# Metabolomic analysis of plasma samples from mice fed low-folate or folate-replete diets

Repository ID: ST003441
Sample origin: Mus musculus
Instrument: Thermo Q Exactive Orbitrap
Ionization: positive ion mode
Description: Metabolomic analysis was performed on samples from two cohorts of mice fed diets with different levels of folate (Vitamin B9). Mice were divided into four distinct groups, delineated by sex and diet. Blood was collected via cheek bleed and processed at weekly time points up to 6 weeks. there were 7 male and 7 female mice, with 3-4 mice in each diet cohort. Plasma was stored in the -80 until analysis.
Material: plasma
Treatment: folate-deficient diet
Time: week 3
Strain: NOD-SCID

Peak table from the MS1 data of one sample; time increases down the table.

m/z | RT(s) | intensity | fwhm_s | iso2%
152.047 | 294 | 4.8e5 | 31 | -
298.114 | 294 | 2.6e5 | 21 | -
87.511 | 294 | 1.2e5 | 24 | -
91.971 | 294 | 1.2e5 | 30 | -
447.346 | 294 | 1.1e5 | 55 | -
256.263 | 294 | 1.0e5 | 8 | -
311.194 | 294 | 7.8e4 | 8 | -
933.959 | 294 | 7.3e4 | 6 | -
181.053 | 295 | 5.6e5 | 17 | -
144.138 | 295 | 5.1e5 | 16 | -
212.080 | 295 | 1.8e5 | 14 | -
90.066 | 295 | 1.4e5 | 24 | -
198.112 | 295 | 1.0e5 | 10 | -
900.798 | 295 | 7.8e4 | 18 | -
166.107 | 296 | 3.8e5 | 12 | -
113.060 | 296 | 3.0e5 | 15 | -
429.281 | 296 | 2.7e5 | 21 | -
163.042 | 296 | 2.5e5 | 13 | -
86.951 | 296 | 1.7e5 | 8 | -
103.039 | 296 | 9.2e4 | 21 | -
185.077 | 296 | 7.4e4 | 10 | -
201.087 | 297 | 2.3e5 | 39 | -
154.044 | 297 | 1.8e5 | 17 | -
91.054 | 297 | 1.7e5 | 21 | -
84.508 | 297 | 1.7e5 | 12 | -
178.118 | 297 | 1.6e5 | 17 | -
166.142 | 297 | 1.6e5 | 12 | -
458.261 | 297 | 1.5e5 | 35 | -
359.265 | 297 | 1.2e5 | 23 | -
422.184 | 297 | 1.1e5 | 32 | -
227.139 | 297 | 9.9e4 | 42 | -
843.069 | 297 | 8.9e4 | 12 | -
371.315 | 297 | 8.9e4 | 117 | -
146.118 | 298 | 7.5e5 | 19 | -
83.060 | 298 | 4.0e5 | 5 | -
834.761 | 298 | 3.5e5 | 8 | -
93.070 | 298 | 1.9e5 | 21 | -
113.035 | 298 | 1.8e5 | 21 | -
212.106 | 299 | 4.5e5 | 105 | -
215.094 | 299 | 2.5e5 | 45 | -
120.046 | 299 | 2.0e5 | 14 | -
120.075 | 299 | 1.5e5 | 20 | -
150.063 | 299 | 1.3e5 | 17 | -
92.045 | 299 | 1.1e5 | 17 | -
176.052 | 299 | 1.1e5 | 17 | -
430.286 | 299 | 1.0e5 | 11 | -
174.107 | 299 | 9.9e4 | 9 | -
211.108 | 299 | 9.8e4 | 18 | -
131.049 | 301 | 7.5e5 | 18 | -
251.173 | 301 | 4.8e5 | 21 | -
165.076 | 301 | 3.8e5 | 27 | -
144.081 | 301 | 2.3e5 | 13 | -
129.110 | 301 | 2.2e5 | 15 | -
207.113 | 301 | 2.0e5 | 20 | -
773.586 | 301 | 1.2e5 | 37 | -
244.064 | 301 | 1.2e5 | 26 | -
396.168 | 301 | 9.2e4 | 31 | -
87.062 | 301 | 8.0e4 | 9 | -
212.087 | 302 | 4.9e5 | 31 | -
829.418 | 302 | 3.6e5 | 38 | -
190.086 | 302 | 3.0e5 | 20 | -
167.083 | 302 | 2.1e5 | 17 | -
208.118 | 302 | 1.9e5 | 47 | -
74.096 | 302 | 1.8e5 | 118 | -
77.038 | 302 | 1.7e5 | 18 | -
886.116 | 302 | 1.7e5 | 27 | -
217.140 | 302 | 1.6e5 | 19 | -
90.066 | 302 | 1.6e5 | 24 | -
90.055 | 302 | 1.4e5 | 36 | -
181.097 | 302 | 9.0e4 | 36 | -
174.076 | 302 | 7.9e4 | 30 | -
442.266 | 302 | 7.7e4 | 18 | -
158.090 | 303 | 4.7e5 | 18 | -
882.774 | 303 | 3.3e5 | 21 | -
199.116 | 303 | 1.8e5 | 17 | -
107.049 | 303 | 1.8e5 | 18 | -
84.508 | 303 | 1.7e5 | 14 | -
119.073 | 303 | 1.6e5 | 17 | -
246.134 | 303 | 1.3e5 | 33 | -
331.002 | 303 | 9.4e4 | 66 | -
92.639 | 303 | 7.6e4 | 15 | -
87.287 | 303 | 7.6e4 | 38 | -
902.813 | 303 | 7.5e4 | 9 | -
140.079 | 304 | 4.5e5 | 18 | -
210.050 | 304 | 2.7e5 | 25 | -
176.121 | 304 | 2.1e5 | 13 | -
169.084 | 304 | 2.1e5 | 18 | -
120.115 | 304 | 2.0e5 | 13 | -
91.971 | 304 | 1.6e5 | 32 | -
120.087 | 304 | 1.5e5 | 15 | -
805.553 | 304 | 1.1e5 | 29 | -
165.102 | 304 | 1.1e5 | 15 | -
228.123 | 304 | 9.8e4 | 42 | -
421.200 | 304 | 9.7e4 | 8 | -
227.103 | 304 | 8.8e4 | 15 | -
815.694 | 304 | 8.0e4 | 36 | -
98.077 | 304 | 7.6e4 | 12 | -
89.729 | 304 | 7.4e4 | 32 | -
149.060 | 305 | 8.5e5 | 19 | -
214.099 | 305 | 5.6e5 | 54 | -
166.079 | 305 | 3.5e5 | 19 | -
120.084 | 305 | 3.0e5 | 18 | -
120.076 | 305 | 2.9e5 | 18 | -
166.092 | 305 | 2.7e5 | 17 | -
84.396 | 305 | 2.3e5 | 50 | -
92.008 | 305 | 2.2e5 | 48 | -
121.078 | 305 | 2.0e5 | 18 | -
176.105 | 305 | 1.9e5 | 19 | -
86.951 | 305 | 1.9e5 | 11 | -
220.077 | 305 | 1.8e5 | 26 | -
92.045 | 305 | 1.6e5 | 19 | -
621.564 | 305 | 1.6e5 | 29 | -
87.175 | 305 | 1.4e5 | 21 | -
151.061 | 305 | 1.4e5 | 18 | -
87.511 | 305 | 1.4e5 | 11 | -
226.180 | 305 | 1.3e5 | 45 | -
247.092 | 305 | 1.3e5 | 12 | -
558.323 | 305 | 1.2e5 | 21 | -
89.618 | 305 | 1.2e5 | 29 | -
119.069 | 305 | 1.1e5 | 19 | -
90.177 | 305 | 9.7e4 | 54 | -
371.101 | 305 | 9.6e4 | 19 | -
416.027 | 305 | 9.6e4 | 15 | -
229.199 | 305 | 9.5e4 | 36 | -
132.052 | 305 | 9.5e4 | 11 | -
796.583 | 305 | 9.3e4 | 38 | -
84.620 | 305 | 9.3e4 | 19 | -
183.102 | 305 | 8.7e4 | 32 | -
232.118 | 305 | 8.3e4 | 12 | -
812.670 | 305 | 8.3e4 | 36 | -
168.069 | 307 | 5.3e5 | 133 | -
213.094 | 307 | 3.7e5 | 196 | -
548.297 | 307 | 2.2e5 | 24 | -
182.102 | 307 | 2.1e5 | 24 | -
114.073 | 307 | 1.4e5 | 19 | -
230.158 | 307 | 1.4e5 | 25 | -
404.218 | 307 | 1.4e5 | 19 | -
152.107 | 307 | 1.4e5 | 19 | -
336.180 | 307 | 1.1e5 | 41 | -
159.113 | 307 | 1.0e5 | 45 | -
297.159 | 307 | 9.6e4 | 25 | -
794.603 | 307 | 8.3e4 | 30 | -
249.185 | 307 | 7.9e4 | 42 | -
204.087 | 307 | 7.7e4 | 7 | -
284.124 | 307 | 7.5e4 | 8 | -
213.160 | 307 | 7.5e4 | 10 | -
92.082 | 307 | 7.4e4 | 31 | -
136.076 | 308 | 8.6e4 | 8 | -
252.048 | 308 | 8.6e4 | 11 | -
733.556 | 308 | 8.0e4 | 17 | -
200.092 | 308 | 7.7e4 | 7 | -
194.085 | 309 | 6.6e5 | 144 | -
85.076 | 309 | 3.2e5 | 14 | -
621.313 | 309 | 2.0e5 | 33 | -
598.298 | 309 | 1.7e5 | 49 | -
172.153 | 309 | 1.4e5 | 167 | -
302.171 | 309 | 1.3e5 | 73 | -
243.134 | 309 | 1.2e5 | 43 | -
87.044 | 309 | 1.1e5 | 51 | -
394.189 | 309 | 1.1e5 | 45 | -
87.175 | 309 | 1.1e5 | 23 | -
101.071 | 309 | 1.1e5 | 52 | -
212.075 | 309 | 9.8e4 | 17 | -
534.197 | 309 | 8.7e4 | 8 | -
136.087 | 309 | 8.6e4 | 23 | -
371.315 | 309 | 8.2e4 | 8 | -
102.091 | 309 | 7.9e4 | 8 | -
628.537 | 309 | 7.7e4 | 50 | -
388.255 | 310 | 3.6e5 | 24 | -
138.066 | 310 | 9.3e4 | 29 | -
274.176 | 310 | 8.7e4 | 14 | -
286.176 | 311 | 4.0e5 | 38 | -
212.011 | 311 | 1.8e5 | 8 | -
192.888 | 311 | 1.0e5 | 38 | -
119.090 | 311 | 9.7e4 | 10 | -
180.102 | 311 | 8.3e4 | 23 | -
125.060 | 311 | 7.6e4 | 25 | -
107.070 | 311 | 7.4e4 | 35 | -
212.109 | 313 | 2.3e5 | 42 | -
231.143 | 313 | 2.0e5 | 238 | -
212.175 | 313 | 1.9e5 | 7 | -
269.074 | 313 | 1.4e5 | 15 | -
156.065 | 313 | 1.1e5 | 20 | -
359.192 | 313 | 1.0e5 | 20 | -
84.620 | 313 | 7.8e4 | 6 | -
240.123 | 313 | 7.8e4 | 6 | -
141.066 | 314 | 3.3e5 | 24 | -
212.178 | 314 | 2.2e5 | 36 | -
137.096 | 314 | 1.0e5 | 32 | -
243.149 | 314 | 9.3e4 | 33 | -
147.065 | 314 | 8.8e4 | 15 | -
119.071 | 314 | 8.7e4 | 25 | -
386.144 | 314 | 8.0e4 | 14 | -
321.096 | 315 | 1.2e5 | 27 | -
331.161 | 315 | 1.1e5 | 19 | -
145.097 | 315 | 1.1e5 | 30 | -
877.803 | 315 | 9.0e4 | 13 | -
206.140 | 315 | 8.9e4 | 33 | -
314.180 | 315 | 7.8e4 | 13 | -
210.134 | 316 | 5.4e5 | 17 | -
189.073 | 316 | 4.4e5 | 14 | -
192.113 | 316 | 1.5e5 | 25 | -
126.055 | 316 | 9.6e4 | 22 | -
835.074 | 317 | 8.0e5 | 27 | -
834.426 | 317 | 7.2e5 | 57 | -
391.100 | 317 | 1.1e5 | 11 | -
280.164 | 317 | 8.8e4 | 22 | -
210.115 | 319 | 3.8e5 | 10 | -
193.088 | 319 | 3.7e5 | 10 | -
312.128 | 319 | 2.6e5 | 14 | -
161.096 | 319 | 9.7e4 | 18 | -
212.113 | 319 | 9.1e4 | 32 | -
310.147 | 319 | 8.6e4 | 5 | -
334.197 | 319 | 8.2e4 | 25 | -
336.193 | 319 | 7.9e4 | 36 | -
277.199 | 319 | 7.5e4 | 12 | -
132.066 | 320 | 2.4e5 | 25 | -
328.139 | 320 | 2.2e5 | 25 | -
313.091 | 320 | 2.1e5 | 11 | -
84.508 | 320 | 1.5e5 | 14 | -
157.067 | 320 | 1.3e5 | 8 | -
127.056 | 320 | 1.0e5 | 8 | -
420.332 | 320 | 9.5e4 | 41 | -
215.070 | 320 | 9.2e4 | 8 | -
84.620 | 320 | 7.3e4 | 7 | -
254.140 | 320 | 7.3e4 | 11 | -
314.088 | 321 | 3.7e5 | 12 | -
439.185 | 321 | 2.5e5 | 16 | -
262.176 | 321 | 2.2e5 | 17 | -
361.244 | 321 | 2.1e5 | 35 | -
212.015 | 321 | 2.1e5 | 12 | -
154.050 | 321 | 1.9e5 | 19 | -
276.144 | 321 | 1.6e5 | 20 | -
861.760 | 321 | 1.1e5 | 13 | -
261.121 | 321 | 1.0e5 | 33 | -
237.123 | 321 | 9.1e4 | 20 | -
144.066 | 322 | 3.1e5 | 18 | -
842.401 | 322 | 2.0e5 | 17 | -
444.245 | 322 | 1.3e5 | 39 | -
840.399 | 322 | 1.2e5 | 25 | -
836.544 | 322 | 1.0e5 | 25 | -
139.087 | 322 | 9.8e4 | 37 | -
270.316 | 322 | 7.9e4 | 17 | -
132.102 | 323 | 6.9e5 | 5 | -
455.188 | 323 | 3.9e5 | 14 | -
137.046 | 323 | 2.2e5 | 13 | -
288.155 | 323 | 1.8e5 | 37 | -
212.175 | 323 | 1.5e5 | 7 | -
250.080 | 323 | 1.1e5 | 13 | -
284.124 | 323 | 7.8e4 | 11 | -
200.165 | 323 | 7.3e4 | 13 | -
887.562 | 323 | 7.3e4 | 29 | -
345.087 | 323 | 7.2e4 | 14 | -
387.223 | 325 | 6.1e5 | 47 | -
294.154 | 325 | 5.6e5 | 17 | -
228.098 | 325 | 4.6e5 | 17 | -
423.183 | 325 | 2.0e5 | 27 | -
843.403 | 325 | 1.2e5 | 14 | -
251.054 | 325 | 8.4e4 | 23 | -
167.034 | 325 | 7.6e4 | 35 | -
137.071 | 325 | 7.4e4 | 18 | -
275.143 | 325 | 7.4e4 | 33 | -
406.219 | 325 | 7.3e4 | 27 | -
98.060 | 325 | 7.2e4 | 25 | -
621.063 | 326 | 2.4e5 | 26 | -
235.129 | 326 | 1.7e5 | 19 | -
316.136 | 326 | 1.1e5 | 33 | -
244.111 | 326 | 9.6e4 | 19 | -
391.960 | 326 | 9.4e4 | 17 | -
301.172 | 326 | 9.4e4 | 37 | -
199.108 | 327 | 4.9e5 | 36 | -
148.097 | 327 | 2.1e5 | 19 | -
128.954 | 327 | 1.4e5 | 18 | -
103.087 | 327 | 1.1e5 | 11 | -
300.197 | 327 | 8.2e4 | 12 | -
251.047 | 327 | 7.3e4 | 25 | -
165.066 | 329 | 1.5e5 | 14 | -
371.101 | 329 | 7.2e4 | 30 | -
173.092 | 331 | 1.7e5 | 17 | -
182.027 | 331 | 1.0e5 | 15 | -
409.205 | 333 | 2.4e5 | 13 | -
258.108 | 333 | 9.6e4 | 22 | -
262.165 | 334 | 6.6e5 | 22 | -
239.100 | 334 | 2.6e5 | 11 | -
186.185 | 334 | 9.4e4 | 24 | -
324.845 | 335 | 5.5e5 | 14 | -
326.844 | 335 | 2.1e5 | 14 | -
215.035 | 335 | 2.1e5 | 12 | -
189.123 | 335 | 1.5e5 | 18 | -
296.121 | 335 | 1.2e5 | 14 | -
217.034 | 335 | 9.4e4 | 11 | -
121.072 | 336 | 5.9e5 | 11 | -
322.847 | 336 | 3.9e5 | 14 | -
413.778 | 336 | 1.0e5 | 8 | -
415.776 | 336 | 7.5e4 | 7 | -
132.096 | 338 | 1.8e5 | 11 | -
221.035 | 338 | 1.6e5 | 14 | -
140.071 | 339 | 1.3e5 | 21 | -
146.118 | 339 | 1.3e5 | 18 | -
132.095 | 339 | 8.5e4 | 16 | -
223.033 | 339 | 7.8e4 | 13 | -
146.060 | 339 | 7.6e4 | 19 | -
209.092 | 340 | 5.2e5 | 20 | -
423.227 | 340 | 1.3e5 | 10 | -
144.102 | 341 | 7.2e5 | 36 | -
515.316 | 341 | 1.7e5 | 16 | -
235.050 | 341 | 1.6e5 | 16 | -
132.061 | 341 | 1.4e5 | 8 | -
231.074 | 341 | 9.9e4 | 14 | -
303.228 | 341 | 7.6e4 | 16 | -
192.066 | 342 | 2.8e5 | 21 | -
132.107 | 342 | 2.7e5 | 17 | -
521.329 | 342 | 1.2e5 | 17 | -
360.213 | 342 | 9.6e4 | 34 | -
74.068 | 342 | 7.3e4 | 18 | -
176.066 | 343 | 2.5e5 | 19 | -
370.233 | 343 | 2.2e5 | 21 | -
136.076 | 343 | 1.4e5 | 36 | -
210.899 | 343 | 1.1e5 | 27 | -
427.302 | 343 | 7.5e4 | 8 | -
195.113 | 345 | 6.2e5 | 17 | -
138.116 | 345 | 4.7e5 | 16 | -
514.312 | 345 | 4.5e5 | 26 | -
129.105 | 345 | 4.4e5 | 9 | -
874.453 | 345 | 1.7e5 | 15 | -
86.951 | 345 | 1.3e5 | 9 | -
91.970 | 345 | 1.2e5 | 31 | -
165.102 | 345 | 7.8e4 | 30 | -
85.028 | 346 | 3.6e5 | 6 | -
158.118 | 346 | 2.1e5 | 43 | -
133.099 | 346 | 1.6e5 | 20 | -
433.265 | 346 | 1.2e5 | 45 | -
90.066 | 346 | 1.1e5 | 5 | -
277.199 | 346 | 8.1e4 | 22 | -
139.114 | 346 | 7.9e4 | 10 | -
119.090 | 346 | 7.5e4 | 25 | -
212.139 | 347 | 7.3e5 | 20 | -
274.140 | 347 | 5.5e5 | 26 | -
116.107 | 347 | 1.5e5 | 17 | -
226.118 | 347 | 1.3e5 | 19 | -
146.081 | 347 | 1.3e5 | 20 | -
289.187 | 347 | 1.1e5 | 10 | -
154.123 | 347 | 9.3e4 | 23 | -
89.618 | 347 | 8.6e4 | 10 | -
198.113 | 347 | 8.6e4 | 39 | -
186.076 | 347 | 8.2e4 | 12 | -
180.146 | 347 | 7.4e4 | 14 | -
871.445 | 348 | 5.6e5 | 12 | -
265.176 | 348 | 1.4e5 | 19 | -
84.508 | 348 | 1.3e5 | 22 | -
92.045 | 348 | 1.2e5 | 22 | -
212.081 | 348 | 9.4e4 | 9 | -
210.096 | 348 | 8.4e4 | 20 | -
702.561 | 348 | 8.4e4 | 23 | -
92.008 | 349 | 1.7e5 | 15 | -
86.951 | 349 | 1.3e5 | 13 | -
480.244 | 349 | 1.3e5 | 9 | -
316.186 | 349 | 1.3e5 | 75 | -
90.065 | 349 | 1.2e5 | 21 | -
840.732 | 349 | 1.1e5 | 9 | -
87.175 | 349 | 1.1e5 | 14 | -
190.107 | 350 | 3.8e5 | 20 | -
173.129 | 350 | 3.4e5 | 43 | -
132.106 | 350 | 2.1e5 | 19 | -
873.784 | 350 | 1.9e5 | 12 | -
221.092 | 350 | 1.8e5 | 21 | -
189.087 | 350 | 1.3e5 | 17 | -
187.058 | 350 | 1.2e5 | 16 | -
87.510 | 350 | 1.2e5 | 19 | -
151.097 | 350 | 8.6e4 | 8 | -
115.123 | 350 | 8.4e4 | 21 | -
835.074 | 352 | 7.8e5 | 17 | -
205.120 | 352 | 4.7e5 | 9 | -
164.071 | 352 | 2.0e5 | 16 | -
212.011 | 352 | 1.3e5 | 6 | -
164.092 | 352 | 1.2e5 | 13 | -
194.886 | 352 | 1.2e5 | 30 | -
128.954 | 352 | 9.6e4 | 12 | -
200.139 | 352 | 8.5e4 | 10 | -
371.131 | 352 | 8.3e4 | 8 | -
336.192 | 352 | 7.8e4 | 6 | -
172.097 | 353 | 5.1e5 | 19 | -
216.134 | 353 | 4.2e5 | 14 | -
204.103 | 353 | 1.8e5 | 9 | -
194.102 | 353 | 1.7e5 | 13 | -
247.129 | 353 | 1.6e5 | 19 | -
91.971 | 353 | 1.4e5 | 29 | -
332.182 | 353 | 1.2e5 | 30 | -
208.108 | 353 | 1.2e5 | 105 | -
372.186 | 353 | 1.0e5 | 17 | -
153.066 | 353 | 7.3e4 | 20 | -
303.071 | 354 | 1.0e5 | 16 | -
174.112 | 354 | 9.7e4 | 22 | -
115.075 | 354 | 9.6e4 | 23 | -
200.092 | 354 | 7.7e4 | 15 | -
204.044 | 355 | 5.4e5 | 9 | -
260.124 | 355 | 3.8e5 | 19 | -
836.411 | 355 | 2.4e5 | 20 | -
398.205 | 355 | 1.3e5 | 16 | -
320.181 | 355 | 9.7e4 | 20 | -
